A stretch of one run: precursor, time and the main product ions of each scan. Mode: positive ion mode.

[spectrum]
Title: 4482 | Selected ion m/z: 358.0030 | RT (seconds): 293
Mass          intensity [%]
===========================
40.963        4
136.946       5
178.028       32
193.996       100
259.992       4
297.938       3

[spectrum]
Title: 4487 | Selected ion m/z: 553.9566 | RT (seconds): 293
Mass          intensity [%]
===========================
136.936       15
178.028       8
194.000       100
218.944       6
234.922       3
275.999       8
291.979       5
358.005       6
373.969       3
373.988       5

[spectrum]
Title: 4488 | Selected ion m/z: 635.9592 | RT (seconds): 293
Mass          intensity [%]
===========================
136.936       9
178.018       11
193.996       100
218.950       7
234.915       6
260.021       4
275.994       17
291.977       6
297.953       2
300.936       7
316.922       7
342.029       7
358.007       53
373.986       30
440.013       2
455.982       2

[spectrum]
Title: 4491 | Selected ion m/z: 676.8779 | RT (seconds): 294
Mass          intensity [%]
===========================
136.936       18
178.024       3
193.994       7
218.944       30
234.913       23
300.948       52
316.920       100
332.899       10
333.061       3
342.027       4
358.015       5
382.950       6
398.913       10
399.079       8
414.891       4
415.054       10
480.938       6
496.895       4

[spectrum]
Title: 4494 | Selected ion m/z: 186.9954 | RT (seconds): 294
Mass          intensity [%]
===========================
104.988       100

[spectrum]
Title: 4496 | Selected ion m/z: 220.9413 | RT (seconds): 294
Mass          intensity [%]
===========================
40.960        100
138.940       3

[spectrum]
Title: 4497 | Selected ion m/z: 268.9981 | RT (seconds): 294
Mass          intensity [%]
===========================
104.992       100

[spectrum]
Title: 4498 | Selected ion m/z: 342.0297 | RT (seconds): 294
Mass          intensity [%]
===========================
40.960        2
104.991       4
162.050       22
178.024       100
259.972       2
259.992       2
281.977       3

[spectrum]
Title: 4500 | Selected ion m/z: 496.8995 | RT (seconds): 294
Mass          intensity [%]
===========================
136.939       100
218.944       23
234.920       12

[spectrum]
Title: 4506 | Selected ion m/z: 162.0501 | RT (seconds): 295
Mass          intensity [%]
===========================
41.042        25
56.050        75
84.050        100

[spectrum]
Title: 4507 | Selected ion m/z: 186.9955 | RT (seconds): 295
Mass          intensity [%]
===========================
104.992       100

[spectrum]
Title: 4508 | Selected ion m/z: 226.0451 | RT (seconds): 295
Mass          intensity [%]
===========================
118.989       100

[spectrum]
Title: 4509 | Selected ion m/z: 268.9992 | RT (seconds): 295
Mass          intensity [%]
===========================
104.992       100

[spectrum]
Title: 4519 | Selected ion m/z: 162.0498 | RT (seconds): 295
Mass          intensity [%]
===========================
56.052        50
84.053        100

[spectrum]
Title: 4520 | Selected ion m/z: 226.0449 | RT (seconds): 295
Mass          intensity [%]
===========================
118.995       50
226.043       100

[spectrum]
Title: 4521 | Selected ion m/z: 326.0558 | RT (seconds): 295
Mass          intensity [%]
===========================
162.048       100

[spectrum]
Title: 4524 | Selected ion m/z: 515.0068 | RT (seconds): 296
Mass          intensity [%]
===========================
104.992       20
186.997       80
268.996       100

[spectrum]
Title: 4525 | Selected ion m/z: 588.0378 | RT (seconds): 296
Mass          intensity [%]
===========================
136.938       3
162.055       15
178.022       89
187.001       2
202.964       4
244.050       3
260.019       13
269.001       4
284.967       7
326.056       37
342.032       100

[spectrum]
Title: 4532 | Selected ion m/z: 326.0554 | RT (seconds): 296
Mass          intensity [%]
===========================
162.052       100

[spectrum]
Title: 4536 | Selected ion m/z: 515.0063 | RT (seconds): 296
Mass          intensity [%]
===========================
104.991       17
186.995       85
268.998       100

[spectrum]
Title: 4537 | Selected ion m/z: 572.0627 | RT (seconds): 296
Mass          intensity [%]
===========================
162.050       50
186.987       3
244.048       9
268.998       6
284.972       2
326.056       100

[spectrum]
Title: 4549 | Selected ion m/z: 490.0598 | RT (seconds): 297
Mass          intensity [%]
===========================
104.993       4
162.050       100
186.992       2
244.051       6
326.064       7

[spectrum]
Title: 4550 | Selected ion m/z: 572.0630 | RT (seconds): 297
Mass          intensity [%]
===========================
162.048       53
186.992       3
244.055       14
268.996       6
284.975       3
326.056       100

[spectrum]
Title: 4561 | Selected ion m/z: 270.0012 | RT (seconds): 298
Mass          intensity [%]
===========================
104.994       100
105.994       42

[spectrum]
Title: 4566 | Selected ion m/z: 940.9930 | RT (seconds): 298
Mass          intensity [%]
===========================
268.999       4
284.968       7
366.978       4
433.000       11
448.976       40
515.013       26
530.985       100
597.013       15
612.981       62
679.020       12
694.982       33
761.009       5
776.986       16
843.017       3
858.984       7

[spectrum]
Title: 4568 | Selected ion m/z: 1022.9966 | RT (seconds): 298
Mass          intensity [%]
===========================
284.970       2
433.000       5
448.982       13
515.007       23
530.985       61
597.020       9
597.047       6
612.985       35
679.023       22
694.990       100
761.017       13
777.002       42
843.034       11
858.984       51
925.019       4
940.999       8

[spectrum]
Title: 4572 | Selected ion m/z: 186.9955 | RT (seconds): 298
Mass          intensity [%]
===========================
104.991       100

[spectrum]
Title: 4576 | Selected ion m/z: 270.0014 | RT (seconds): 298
Mass          intensity [%]
===========================
104.991       100
105.993       42

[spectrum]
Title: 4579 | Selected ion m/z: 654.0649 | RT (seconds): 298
Mass          intensity [%]
===========================
162.050       14
202.976       2
244.051       5
268.989       7
284.973       5
326.053       100
408.053       4
433.012       3
490.063       7

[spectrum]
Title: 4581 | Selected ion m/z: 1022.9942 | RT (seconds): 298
Mass          intensity [%]
===========================
284.963       6
432.988       4
432.997       6
448.970       11
515.004       22
530.971       67
596.999       11
612.991       34
679.027       26
694.986       100
761.036       17
761.059       8
776.986       38
843.029       11
858.996       61
925.002       3
941.020       7

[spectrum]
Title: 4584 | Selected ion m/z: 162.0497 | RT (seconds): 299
Mass          intensity [%]
===========================
56.055        100
84.043        100

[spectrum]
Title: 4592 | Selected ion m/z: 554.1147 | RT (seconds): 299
Mass          intensity [%]
===========================
167.032       36
186.991       3
226.041       4
226.105       100
248.018       11
268.996       3
308.104       10
308.119       5
330.026       13
390.108       2
412.031       11

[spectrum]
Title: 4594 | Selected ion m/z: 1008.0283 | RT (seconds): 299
Mass          intensity [%]
===========================
269.005       10
284.977       2
351.012       3
433.012       16
434.012       6
434.048       2
515.010       68
516.009       59
517.024       2
597.003       24
598.016       25
679.016       56
680.016       100
761.005       20
762.025       50
843.033       18
844.013       74
845.046       3
925.040       3
925.066       2
926.041       15
927.050       2
1008.022      3

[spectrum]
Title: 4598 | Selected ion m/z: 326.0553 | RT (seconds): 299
Mass          intensity [%]
===========================
162.048       100

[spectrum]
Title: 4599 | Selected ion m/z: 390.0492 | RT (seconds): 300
Mass          intensity [%]
===========================
104.991       3
141.987       3
162.050       3
167.029       65
226.046       100
226.105       13
248.034       25

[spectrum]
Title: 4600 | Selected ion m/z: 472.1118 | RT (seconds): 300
Mass          intensity [%]
===========================
104.994       2
167.030       77
186.992       2
226.060       27
226.075       11
226.105       100
248.023       19
330.026       5

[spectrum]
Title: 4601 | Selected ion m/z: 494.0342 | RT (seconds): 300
Mass          intensity [%]
===========================
104.985       7
128.949       4
141.986       3
167.034       5
186.995       9
202.956       3
226.033       3
226.109       9
248.025       100
268.996       7
292.960       4
330.034       34
350.999       4
412.020       7

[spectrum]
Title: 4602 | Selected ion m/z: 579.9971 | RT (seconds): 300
Mass          intensity [%]
===========================
169.991       32
186.995       3
251.986       59
269.001       3
269.015       2
284.963       3
332.956       2
333.990       100
415.975       2
416.000       2

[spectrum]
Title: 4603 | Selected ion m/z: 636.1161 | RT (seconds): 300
Mass          intensity [%]
===========================
104.990       2
167.029       10
186.988       3
226.041       6
226.105       100
248.034       3
268.978       2
269.003       10
308.104       38
330.039       12
333.993       2
390.039       6
390.067       2
390.111       19
412.032       44
472.101       3
472.141       3
494.040       36
494.103       2
554.101       3

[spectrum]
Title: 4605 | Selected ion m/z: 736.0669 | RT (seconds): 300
Mass          intensity [%]
===========================
162.052       4
186.992       2
202.972       3
244.053       3
268.994       5
284.968       8
300.944       2
326.059       100
350.999       2
366.962       2
366.997       3
408.065       13
433.003       13
448.994       4
449.018       2
490.057       40
515.017       7
530.972       4
530.998       4
572.067       21

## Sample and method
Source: Homo sapiens
Mass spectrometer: ABI Sciex 6600 TripleTOF
Strain: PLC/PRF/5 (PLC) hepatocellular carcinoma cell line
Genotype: circLARP2 knockout
Material: Cultured cells
Run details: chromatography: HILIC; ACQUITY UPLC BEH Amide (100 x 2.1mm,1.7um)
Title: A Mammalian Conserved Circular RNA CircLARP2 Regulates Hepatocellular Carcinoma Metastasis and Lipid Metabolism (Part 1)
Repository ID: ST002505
